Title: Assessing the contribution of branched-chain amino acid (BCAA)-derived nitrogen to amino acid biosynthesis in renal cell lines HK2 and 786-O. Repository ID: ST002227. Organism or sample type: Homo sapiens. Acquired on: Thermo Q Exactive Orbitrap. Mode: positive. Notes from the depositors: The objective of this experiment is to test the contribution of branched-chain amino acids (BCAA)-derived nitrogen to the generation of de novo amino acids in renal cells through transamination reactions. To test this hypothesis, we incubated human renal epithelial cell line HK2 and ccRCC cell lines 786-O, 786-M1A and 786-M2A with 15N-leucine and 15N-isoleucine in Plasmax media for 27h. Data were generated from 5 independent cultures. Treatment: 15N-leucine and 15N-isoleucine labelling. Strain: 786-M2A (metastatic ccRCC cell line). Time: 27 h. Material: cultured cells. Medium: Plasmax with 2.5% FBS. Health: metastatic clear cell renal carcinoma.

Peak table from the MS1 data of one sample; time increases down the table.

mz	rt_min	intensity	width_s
238.897	14.99	1.8e5	155
280.163	14.99	1.4e5	117
622.189	14.99	1.2e5	22
617.820	14.99	9.8e4	23
619.194	15.01	1.4e5	39
428.035	15.06	1.8e5	13
164.066	15.10	7.4e5	243
354.284	15.10	1.0e5	201
212.064	15.12	9.7e4	67
619.319	15.14	1.4e5	8
212.105	15.16	1.6e5	156
170.140	15.16	8.6e4	160
622.315	15.18	9.9e4	10
84.081	15.21	2.6e5	11
358.199	15.21	1.4e5	12
129.102	15.25	1.6e5	21
258.109	15.25	1.3e5	12
169.094	15.27	1.6e5	13
326.851	15.27	8.8e4	147
98.984	15.29	9.1e5	43
128.070	15.29	3.5e5	26
523.996	15.29	1.9e5	67
132.102	15.29	1.3e5	86
260.185	15.29	8.8e4	186
183.078	15.32	1.1e6	472
129.138	15.32	9.1e5	179
190.049	15.32	1.7e5	196
125.107	15.32	1.7e5	206
173.081	15.32	1.4e5	185
388.253	15.32	9.0e4	187
147.162	15.34	4.0e5	201
618.694	15.34	2.7e5	5
344.227	15.34	1.4e5	98
220.169	15.34	1.2e5	113
133.086	15.34	8.7e4	202
275.257	15.36	1.4e5	136
193.133	15.36	1.1e5	205
212.127	15.38	1.2e5	115
618.944	15.49	1.8e5	37
240.170	15.49	1.2e5	187
180.044	15.53	8.8e5	201
171.149	15.55	6.3e5	460
716.055	15.55	1.6e5	6
710.218	15.58	1.6e5	43
621.441	15.58	1.0e5	22
132.076	15.60	2.5e5	5
176.116	15.60	9.5e4	13
706.224	15.60	8.5e4	9
139.050	15.62	1.4e5	16
237.910	15.62	9.7e4	193
254.993	15.64	1.4e5	200
618.196	15.64	1.1e5	37
707.505	15.64	9.1e4	23
252.163	15.66	3.4e5	12
203.222	15.66	2.5e5	201
706.793	15.66	1.3e5	9
181.047	15.66	8.6e4	172
212.985	15.68	8.5e4	137
98.984	15.73	8.7e5	13
710.359	15.73	1.9e5	49
191.127	15.75	1.1e5	202
169.085	15.77	9.4e4	182
332.004	15.79	3.9e5	401
189.134	15.81	4.0e5	16
260.879	15.81	1.7e5	167
256.165	15.85	2.2e5	199
111.080	15.92	8.8e4	90
283.164	15.94	1.2e5	195
247.226	15.94	1.0e5	195
181.028	15.96	1.3e5	195
146.081	15.98	1.1e5	199
711.357	15.98	9.5e4	22
215.023	16.01	1.1e5	165
707.363	16.03	1.2e5	24
98.984	16.07	9.3e5	67
141.050	16.07	1.9e5	195
109.101	16.07	1.5e5	184
621.316	16.07	1.0e5	11
158.081	16.09	1.5e5	197
176.091	16.09	8.8e4	71
219.189	16.11	1.6e5	48
706.649	16.13	9.1e4	31
327.027	16.17	8.6e4	122
90.104	16.20	4.9e5	156
100.039	16.20	1.4e5	155
617.946	16.22	1.5e5	15
344.033	16.24	5.0e5	356
346.030	16.24	4.1e5	219
139.050	16.24	1.5e5	29
280.163	16.24	1.2e5	78
155.106	16.24	1.2e5	197
88.075	16.26	1.1e6	357
167.106	16.26	1.1e5	196
621.441	16.28	1.1e5	23
618.321	16.28	8.9e4	32
284.196	16.33	1.2e5	113
166.064	16.35	1.3e5	185
174.112	16.35	1.1e5	205
621.816	16.35	1.1e5	12
234.133	16.37	3.3e5	355
